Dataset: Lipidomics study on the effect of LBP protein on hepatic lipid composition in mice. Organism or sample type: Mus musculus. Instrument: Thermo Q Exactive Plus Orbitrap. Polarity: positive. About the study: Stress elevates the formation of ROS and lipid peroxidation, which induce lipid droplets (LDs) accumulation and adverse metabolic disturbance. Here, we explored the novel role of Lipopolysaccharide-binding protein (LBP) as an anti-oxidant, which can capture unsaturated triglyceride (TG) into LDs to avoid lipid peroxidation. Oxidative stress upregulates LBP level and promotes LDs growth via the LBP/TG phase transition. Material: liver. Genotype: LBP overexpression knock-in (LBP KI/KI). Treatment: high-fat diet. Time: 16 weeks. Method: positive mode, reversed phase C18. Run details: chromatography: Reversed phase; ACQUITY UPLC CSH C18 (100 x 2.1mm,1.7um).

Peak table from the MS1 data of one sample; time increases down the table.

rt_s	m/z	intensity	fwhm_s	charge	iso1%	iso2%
751	876.805	7.9e5	7	1	45	24
751	945.630	5.9e5	8	1	62	16
751	810.156	5.4e5	5	-	-	-
751	871.625	4.8e5	8	1	56	-
751	887.596	4.6e5	7	1	48	-
751	867.613	4.0e5	8	1	61	51
751	874.788	3.4e5	7	-	-	-
751	1404.180	3.1e5	5	-	-	-
751	907.623	2.8e5	8	1	65	-
751	939.612	2.8e5	8	1	71	-
751	955.583	2.5e5	7	-	-	-
751	747.473	2.4e5	7	-	-	-
751	202.410	2.3e5	5	-	-	-
751	880.836	2.2e5	7	-	-	-
751	815.134	2.1e5	5	-	-	-
751	929.606	2.0e5	7	1	82	-
751	1023.575	1.9e5	7	-	-	-
751	850.789	1.8e5	5	-	-	-
751	881.760	1.8e5	11	-	-	-
751	935.601	1.7e5	8	1	63	-
751	866.668	1.6e5	5	-	-	-
751	202.416	1.5e5	5	-	-	-
751	855.648	1.4e5	5	-	-	-
751	433.827	1.3e5	7	-	-	-
751	279.197	1.1e5	109	-	-	-
751	278.221	1.0e5	187	-	-	-
751	879.746	9.6e4	9	-	-	-
751	265.254	9.6e4	14	-	-	-
751	342.301	9.3e4	22	-	-	-
751	404.303	8.9e4	151	-	-	-
751	425.328	6.6e4	25	-	-	-
751	237.113	6.4e4	129	-	-	-
751	388.271	6.2e4	22	-	-	-
751	530.444	6.2e4	13	-	-	-
751	467.376	6.2e4	23	-	-	-
751	1056.303	5.9e4	151	-	-	-
752	1238.056	1.2e6	5	1	90	43
752	301.547	2.5e5	11	-	-	-
752	1013.619	2.0e5	9	1	95	-
752	959.549	1.5e5	7	-	-	-
752	201.113	1.2e5	11	-	-	-
752	323.223	1.1e5	190	-	-	-
752	226.181	7.9e4	252	-	-	-
752	573.903	7.8e4	165	-	-	-
752	544.424	6.9e4	110	-	-	-
752	233.155	6.3e4	176	-	-	-
754	339.291	1.6e6	9	1	25	-
754	1264.071	1.3e6	7	1	95	-
754	711.518	1.1e6	7	1	40	-
754	603.538	7.7e5	7	1	47	-
754	666.607	7.0e5	5	1	40	-
754	621.549	3.2e5	5	-	-	-
754	705.502	2.2e5	7	-	-	-
754	773.490	2.0e5	5	-	-	-
754	728.504	1.1e5	8	-	-	-
754	344.244	8.1e4	135	-	-	-
754	358.260	7.4e4	182	-	-	-
755	701.490	2.2e5	5	1	54	-
755	743.584	7.5e4	11	-	-	-
756	275.279	5.9e4	15	-	-	-
758	782.654	2.0e5	10	1	63	-
758	698.259	1.4e5	7	1	58	-
759	550.632	9.8e4	7	-	-	-
761	243.943	6.1e4	56	-	-	-
762	669.547	1.2e6	7	1	43	10
762	356.911	1.9e5	170	-	-	-
763	664.592	6.6e5	8	1	45	-
763	494.532	5.0e5	5	1	35	-
763	774.606	5.0e5	7	1	50	-
763	685.521	4.0e5	7	1	44	-
763	796.586	1.5e5	7	1	50	-
763	818.570	8.3e4	5	-	-	-
765	642.584	7.8e5	7	1	46	-
765	620.602	5.2e5	7	-	-	-
765	602.591	2.3e5	7	-	-	-
765	765.646	7.0e4	13	-	-	-
766	350.894	7.4e4	133	-	-	-
766	366.867	7.3e4	164	-	-	-
769	616.568	1.4e6	7	1	44	10
769	594.586	8.9e5	7	1	41	-
769	576.575	4.7e5	7	1	40	-
769	832.669	4.5e5	7	1	60	-
769	810.689	2.8e5	7	1	57	-
769	632.542	1.1e5	6	-	-	-
770	815.704	2.1e5	7	1	55	-
770	874.790	9.4e4	31	-	-	-
770	294.940	8.7e4	167	-	-	-
772	668.600	7.0e5	7	1	51	12
772	646.618	4.5e5	7	1	49	-
772	339.906	6.6e4	152	-	-	-
774	784.671	1.3e6	7	1	51	14
774	766.660	2.7e5	7	-	-	-
774	822.628	1.4e5	6	-	-	-
774	604.606	7.1e4	22	-	-	-
776	642.584	1.1e6	7	1	44	-
776	620.602	7.4e5	6	1	40	-
776	789.689	5.6e5	8	1	50	-
776	602.591	3.0e5	6	1	42	-
776	757.600	1.9e5	14	1	49	-
776	811.671	1.5e5	6	-	-	-
776	752.645	1.3e5	14	1	51	-
776	773.574	7.5e4	8	-	-	-
777	269.227	1.4e5	8	-	-	-
779	669.547	6.1e5	7	1	41	-
779	664.593	3.2e5	7	1	52	-
779	685.521	2.2e5	7	-	-	-
779	783.615	1.1e5	14	-	-	-
779	778.660	8.6e4	11	-	-	-
779	827.705	7.2e4	6	-	-	-
783	833.716	2.1e5	7	1	54	-
783	631.532	1.8e5	7	-	-	-
783	959.646	1.3e5	7	-	-	-
783	654.571	6.6e4	166	-	-	-
784	823.672	1.5e6	7	1	54	14
784	745.600	3.6e5	8	1	44	-
784	891.659	3.4e5	7	1	58	-
784	881.630	7.4e4	6	-	-	-
784	885.641	6.5e4	6	-	-	-
784	600.473	6.3e4	17	-	-	-
786	740.645	2.5e5	11	1	49	-
786	761.573	8.5e4	10	-	-	-
786	657.549	8.5e4	6	-	-	-
788	859.256	1.5e6	6	1	78	67
788	787.589	6.6e5	15	1	50	-
788	794.691	4.0e5	14	1	52	13
788	1294.371	3.7e5	6	1	121	-
788	220.936	2.8e5	171	-	-	-
788	874.270	2.5e5	6	1	80	65
788	873.272	1.8e5	6	-	-	-
788	269.227	1.8e5	7	-	-	-
788	467.376	1.1e5	18	-	-	-
788	836.739	1.0e5	11	-	-	-
788	301.544	7.9e4	10	-	-	-
788	346.882	7.6e4	164	-	-	-
788	342.265	6.0e4	53	-	-	-
790	434.854	9.9e4	148	-	-	-
791	850.753	7.2e4	10	-	-	-
793	808.682	1.8e5	15	-	-	-
793	807.688	1.5e5	15	-	-	-
793	593.602	8.1e4	10	-	-	-
794	493.392	1.1e5	14	-	-	-
794	492.887	1.0e5	137	-	-	-
795	831.673	1.7e5	14	1	61	-
795	272.946	1.1e5	169	-	-	-
795	688.626	9.7e4	7	-	-	-
795	418.882	7.3e4	57	-	-	-
797	797.631	9.2e5	11	1	53	17
797	792.676	5.9e5	11	1	62	-
797	656.600	3.6e5	6	-	-	-
797	813.605	3.1e5	10	1	49	16
797	634.618	2.1e5	7	-	-	-
797	820.708	1.6e5	11	1	48	-
797	834.699	8.3e4	8	-	-	-
798	595.654	7.3e5	6	1	46	-
798	609.670	7.2e5	7	1	46	-
798	530.530	6.6e5	6	1	34	-
798	566.601	6.0e5	7	-	-	-
798	567.599	4.9e5	7	1	34	-
798	552.586	3.1e5	7	1	48	-
798	640.628	1.7e5	7	-	-	-
798	624.633	1.6e5	22	1	51	-
798	662.610	1.3e5	6	-	-	-
798	857.689	7.4e4	7	-	-	-
801	1115.362	1.3e5	6	-	-	-
802	630.584	6.7e5	7	1	44	-
802	608.602	4.1e5	7	1	49	-
802	548.543	3.4e5	7	1	34	-
802	590.591	1.8e5	6	-	-	-
802	498.904	8.4e4	166	-	-	-
802	430.842	7.0e4	134	-	-	-
805	798.686	1.9e5	7	-	-	-
806	820.668	3.3e5	7	1	47	-
806	803.705	1.1e5	8	-	-	-
811	749.552	8.2e5	6	1	66	24
811	744.597	5.1e5	6	1	56	-
811	727.570	2.4e5	6	1	50	-
811	765.527	1.6e5	6	1	55	-
811	773.631	9.2e4	6	-	-	-
812	619.531	1.3e6	8	1	41	10
812	635.505	2.9e5	8	1	47	-
812	614.575	1.3e5	13	1	50	-
814	772.278	9.5e4	6	-	-	-
814	785.629	9.0e4	11	-	-	-
815	671.563	1.3e6	6	1	45	13
815	661.521	6.9e5	7	1	44	12
815	905.674	6.1e5	7	1	51	-
815	640.591	5.4e5	7	1	43	-
815	666.607	4.8e5	6	1	43	-
815	687.538	3.3e5	6	-	-	-
815	973.663	1.9e5	7	1	55	-
815	713.535	1.7e5	7	-	-	-
815	895.645	1.4e5	7	-	-	-
815	915.629	1.3e5	6	-	-	-
815	899.657	1.3e5	7	-	-	-
815	203.923	1.0e5	6	-	-	-
815	1041.648	9.9e4	7	-	-	-
815	957.637	8.9e4	6	-	-	-
815	605.553	8.4e4	7	-	-	-
816	811.647	3.9e5	6	1	57	-
816	806.691	1.5e5	7	1	60	-
816	414.272	6.0e4	64	-	-	-
823	414.870	8.2e4	166	-	-	-
824	697.579	8.5e4	7	-	-	-
826	1368.391	2.8e5	6	1	127	-
826	1412.413	1.3e5	6	-	-	-
827	671.566	3.6e5	7	1	54	-
827	666.607	1.7e5	6	-	-	-
827	687.538	9.1e4	6	-	-	-
827	259.119	6.2e4	74	-	-	-
829	630.622	1.2e6	7	1	48	12
829	686.589	3.8e5	7	1	46	-
829	749.753	1.7e5	6	-	-	-
829	735.738	1.3e5	6	1	55	-
829	692.670	1.2e5	6	-	-	-
829	706.686	9.5e4	6	-	-	-
829	707.684	8.9e4	6	-	-	-
830	799.646	1.6e5	10	1	55	-
830	795.693	7.2e4	7	-	-	-
831	522.563	3.4e5	8	1	41	-
831	413.887	6.9e4	160	-	-	-
833	660.573	7.2e5	7	1	43	18
833	723.738	3.5e5	7	1	49	-
833	709.722	3.0e5	7	1	48	-
833	680.670	2.0e5	6	1	70	-
833	666.655	2.0e5	6	-	-	-
833	712.586	2.0e5	6	-	-	-
833	230.176	7.3e4	173	-	-	-
833	462.345	5.9e4	18	-	-	-
834	226.953	7.5e5	174	-	-	-
834	876.805	3.9e5	6	-	-	-
834	881.761	1.3e5	7	-	-	-
834	350.256	6.4e4	101	-	-	-
834	251.129	6.3e4	171	-	-	-
836	933.274	1.3e6	5	1	91	76
836	834.683	6.0e5	7	1	48	-
836	948.289	4.6e5	5	1	68	58
836	812.701	3.6e5	7	1	55	-
836	947.290	2.5e5	7	-	-	-
836	829.722	2.2e5	8	-	-	-
836	418.881	6.3e4	80	-	-	-
836	249.150	6.0e4	163	-	-	-
838	817.719	1.3e5	5	1	54	-
840	648.633	2.3e5	7	-	-	-
840	278.895	1.5e5	239	-	-	-
841	670.615	3.8e5	7	-	-	-
841	626.594	2.3e5	6	1	39	-
843	656.586	1.5e5	40	1	44	-
843	682.602	9.6e4	15	1	52	-
843	661.542	7.5e4	11	-	-	-
844	773.631	3.4e5	10	1	49	-
844	687.557	8.8e4	8	-	-	-
844	789.604	8.2e4	12	-	-	-
844	340.933	6.2e4	160	-	-	-
845	768.675	2.2e5	8	1	51	-
845	508.860	6.8e4	138	-	-	-
847	524.461	8.5e5	8	1	43	11
847	213.165	1.8e5	5	-	-	-
847	440.871	1.4e5	169	-	-	-
847	830.729	1.1e5	10	-	-	-
847	201.165	9.7e4	5	-	-	-
847	218.921	8.4e4	167	-	-	-
847	300.897	7.0e4	76	-	-	-
848	794.691	1.7e5	14	1	54	-
848	883.776	6.0e4	32	-	-	-
849	420.887	9.4e4	167	-	-	-
851	799.647	2.4e5	14	1	50	-
851	650.649	1.7e5	5	-	-	-
851	672.631	1.6e5	5	-	-	-
851	815.621	7.1e4	11	-	-	-
852	362.928	1.6e5	169	-	-	-
853	658.616	2.4e5	7	-	-	-
853	430.916	1.7e5	170	-	-	-
853	352.899	7.7e4	164	-	-	-
855	835.605	9.2e5	7	1	59	21
855	819.630	7.5e5	7	1	54	16
855	624.633	4.5e5	7	1	47	-
855	646.615	4.1e5	7	1	41	-
855	817.616	3.8e5	7	1	67	-
855	833.589	1.5e5	6	-	-	-
855	911.734	8.0e4	34	-	-	-
855	505.395	7.5e4	169	-	-	-
859	1443.410	3.0e5	6	1	104	-
860	668.659	1.6e5	6	-	-	-
860	690.641	1.1e5	6	-	-	-
862	909.721	2.2e5	18	1	57	-
862	904.765	1.5e5	15	1	72	-
863	636.633	1.3e6	7	1	43	-
863	594.633	3.7e5	7	-	-	-
863	674.588	1.4e5	8	-	-	-
863	930.780	7.0e4	14	1	75	-
864	637.701	5.5e5	7	1	44	-
864	623.685	5.5e5	7	1	44	-
864	618.622	5.2e5	7	1	46	-
864	558.561	4.3e5	7	1	45	-
864	595.631	2.8e5	7	-	-	-
864	494.532	2.4e5	6	-	-	-
864	580.617	1.8e5	6	-	-	-
864	935.736	7.2e4	17	-	-	-
867	363.946	7.4e4	167	-	-	-
869	727.590	8.8e4	6	-	-	-
870	482.956	5.6e5	6	2	50	-
870	964.905	1.6e5	6	-	-	-
871	663.537	1.7e5	7	1	44	-
871	642.607	6.9e4	6	-	-	-
871	715.549	6.9e4	6	-	-	-
873	647.563	7.5e5	8	1	46	-
873	699.594	9.7e4	6	-	-	-
876	673.578	3.5e5	6	1	49	-
876	662.758	1.0e5	6	-	-	-
876	668.623	9.8e4	6	-	-	-
877	1007.295	1.0e6	7	1	97	86
877	1022.309	4.7e5	7	1	93	69
877	1021.311	2.9e5	7	-	-	-
877	372.883	1.5e5	177	-	-	-
877	312.890	7.8e4	169	-	-	-
877	455.339	6.1e4	65	-	-	-
878	904.765	6.4e4	8	1	79	-
880	269.227	1.4e5	11	-	-	-
884	638.648	9.2e4	5	-	-	-
884	970.760	9.1e4	24	1	58	-
887	891.709	7.0e4	28	1	71	-
888	690.585	3.0e5	8	1	52	-
888	711.515	1.3e5	7	-	-	-
888	243.943	7.2e4	103	-	-	-
888	732.610	6.9e4	6	-	-	-
889	721.581	3.2e5	7	1	45	-
889	699.599	3.1e5	8	1	43	-
889	695.541	1.3e5	8	-	-	-
889	718.619	9.7e4	8	-	-	-
889	800.720	9.4e4	6	-	-	-
889	786.704	7.5e4	6	-	-	-
889	944.744	7.3e4	6	-	-	-
891	632.638	1.3e6	6	1	47	-
891	688.605	2.7e5	6	-	-	-
891	710.633	9.0e4	22	-	-	-
892	876.805	2.9e5	11	1	62	-
892	881.763	2.2e5	7	-	-	-
892	874.790	1.9e5	12	1	71	-
892	736.649	1.2e5	8	-	-	-
892	855.746	1.1e5	39	-	-	-
892	886.796	6.5e4	11	-	-	-
892	873.735	6.1e4	66	-	-	-
895	294.867	1.1e5	169	-	-	-
896	906.780	2.7e5	12	1	70	33
896	911.735	2.4e5	12	1	62	-
896	934.809	8.0e4	12	-	-	-
896	527.437	7.1e4	72	-	-	-
898	839.670	9.5e5	5	-	-	-
898	854.682	6.4e5	7	1	68	28
898	853.686	3.8e5	7	-	-	-
898	684.617	1.4e5	8	-	-	-
898	942.730	1.1e5	5	-	-	-
898	869.724	9.8e4	7	-	-	-
898	932.796	9.3e4	15	1	82	-
898	937.751	9.0e4	15	-	-	-
898	868.716	8.0e4	16	-	-	-
898	237.113	7.5e4	26	-	-	-
898	689.573	7.0e4	8	-	-	-
898	227.165	6.6e4	239	-	-	-
898	318.193	6.2e4	8	-	-	-
899	216.924	2.3e5	171	-	-	-
899	441.300	1.2e5	21	-	-	-
899	207.103	6.2e4	27	-	-	-
899	427.307	6.2e4	67	-	-	-
899	201.113	5.9e4	108	-	-	-
899	483.411	5.9e4	30	-	-	-
902	242.927	7.9e4	164	-	-	-
902	909.720	7.5e4	12	-	-	-
903	917.725	7.0e4	34	-	-	-
906	413.268	2.0e5	274	1	31	-
906	1464.997	6.4e4	10	-	-	-
907	552.491	1.9e5	5	-	-	-
909	652.664	1.8e5	5	-	-	-
909	674.646	1.5e5	5	1	47	-
909	867.709	1.1e5	18	-	-	-
910	1081.314	1.4e6	6	1	104	100
910	1097.327	7.1e5	4	1	76	46
910	1096.328	6.4e5	6	-	-	-
910	1095.329	4.1e5	4	-	-	-
910	1515.012	1.6e5	6	1	82	-
910	1519.967	7.6e4	6	-	-	-
910	315.255	7.2e4	257	-	-	-
910	869.667	7.1e4	18	1	60	-
910	244.192	6.4e4	164	-	-	-
910	1466.000	6.1e4	8	-	-	-
911	870.734	1.8e5	6	-	-	-
911	871.740	1.7e5	7	-	-	-
911	225.222	8.2e4	288	-	-	-
911	399.349	7.1e4	166	-	-	-
913	972.775	2.7e5	10	-	-	-
913	977.731	2.3e5	6	-	-	-
913	518.374	8.0e4	21	-	-	-
914	686.646	1.3e5	12	-	-	-
914	664.664	8.2e4	10	-	-	-
915	893.724	3.9e5	16	1	61	-
915	888.769	2.3e5	15	1	59	-
915	261.132	1.0e5	57	-	-	-
915	843.651	6.5e4	16	-	-	-
917	685.440	9.6e4	195	-	-	-
917	838.697	6.6e4	15	-	-	-
